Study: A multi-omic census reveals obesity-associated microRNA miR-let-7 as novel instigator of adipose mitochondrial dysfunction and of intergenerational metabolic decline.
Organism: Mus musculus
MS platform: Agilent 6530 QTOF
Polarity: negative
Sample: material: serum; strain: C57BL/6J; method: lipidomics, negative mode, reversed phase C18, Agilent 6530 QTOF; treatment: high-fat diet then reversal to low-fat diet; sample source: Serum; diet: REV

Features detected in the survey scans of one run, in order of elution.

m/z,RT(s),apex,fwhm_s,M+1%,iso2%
827.561,312,2.1e3,8,-,-
902.594,312,1.5e3,6,49,-
778.539,312,2.1e3,10,64,-
1670.136,312,1.7e3,4,-,-
845.570,312,1.2e3,5,-,-
233.025,312,1.2e3,8,-,-
1672.145,312,1.1e3,7,55,-
240.973,312,1.1e3,6,-,-
176.053,313,1.3e3,3,-,-
750.507,313,1.2e3,6,-,-
421.328,314,2.1e3,12,-,-
1671.140,314,1.6e3,6,-,-
769.542,314,1.1e3,4,-,-
999.567,314,1.4e3,9,-,-
1022.566,314,1.2e3,9,-,-
219.004,315,1.3e3,27,-,-
856.576,315,1.1e3,11,-,-
998.564,316,2.0e3,8,-,-
520.906,316,1.3e3,13,-,-
656.883,316,1.2e3,33,-,-
1004.581,316,2.4e3,7,71,-
1028.582,316,1.3e3,7,70,-
725.557,317,1.3e3,7,-,-
285.179,317,1.2e3,14,-,-
561.479,318,1.1e3,11,-,-
1625.151,318,2.2e3,12,-,-
171.133,318,1.7e3,12,-,-
594.507,319,2.5e3,7,47,27
872.597,319,1.9e3,9,-,-
269.090,319,1.2e3,4,-,-
447.343,319,2.0e3,6,41,-
579.402,319,1.1e3,4,-,-
872.588,320,2.1e3,11,-,-
902.605,320,1.4e3,6,67,-
896.576,320,3.0e3,10,45,-
926.598,320,2.8e3,5,-,-
155.002,320,2.2e3,7,-,-
1626.164,320,1.7e3,20,-,-
269.087,321,1.8e3,11,-,-
577.445,321,2.3e3,9,44,-
292.030,321,1.9e3,5,-,-
309.178,321,1.5e3,11,-,-
920.566,322,2.3e3,6,48,-
742.565,322,2.0e3,4,-,-
1030.598,322,1.9e3,10,-,-
507.357,322,1.1e3,14,-,-
563.430,322,1.1e3,7,-,-
733.499,323,1.9e3,8,-,-
1650.166,323,1.8e3,10,91,-
852.580,323,1.5e3,8,57,-
776.548,323,1.1e3,8,50,-
1674.166,323,1.1e3,7,104,63
1031.600,323,1.3e3,9,56,-
554.512,324,2.8e3,6,46,-
553.500,324,1.9e3,9,-,-
1546.083,324,1.3e3,6,75,-
195.083,324,1.3e3,9,-,-
202.036,324,1.1e3,3,-,-
720.497,324,1.8e3,9,59,-
1024.579,324,1.4e3,9,62,-
732.496,325,3.3e3,7,-,-
897.585,325,1.4e3,9,-,-
319.228,325,1.1e3,31,-,-
291.005,325,1.4e3,9,-,-
1082.582,325,1.2e3,11,64,-
297.081,325,1.1e3,9,-,-
769.555,326,1.9e3,13,-,-
902.604,326,1.5e3,3,-,-
1627.169,326,1.5e3,19,-,-
285.177,326,1.4e3,5,-,-
708.497,326,1.2e3,13,59,-
579.402,326,1.3e3,10,-,-
221.007,326,1.1e3,2,-,-
1000.579,327,2.2e3,13,56,-
735.515,327,1.1e3,10,-,-
113.069,327,1.8e3,2,-,-
225.006,327,1.5e3,5,-,-
856.596,327,1.4e3,7,-,-
1088.599,327,1.2e3,6,-,-
463.010,328,3.2e3,9,-,-
566.449,328,1.8e3,16,-,-
912.593,328,1.5e3,6,-,-
138.018,328,1.3e3,14,-,-
340.125,328,1.2e3,12,-,-
254.220,328,1.1e3,13,-,-
469.027,328,1.1e3,6,-,-
873.597,328,1.1e3,11,-,-
101.003,328,1.5e3,5,-,-
253.029,328,1.2e3,16,-,-
306.025,329,2.2e3,6,-,-
1602.167,329,1.8e3,6,91,56
815.624,329,1.7e3,7,-,-
734.510,330,2.2e3,8,-,-
770.518,330,2.1e3,6,64,-
832.594,330,2.2e3,12,-,-
800.579,330,1.6e3,7,63,-
129.054,330,1.1e3,23,-,-
823.535,331,2.2e3,5,-,-
903.603,331,1.6e3,12,-,-
292.030,331,2.1e3,6,-,-
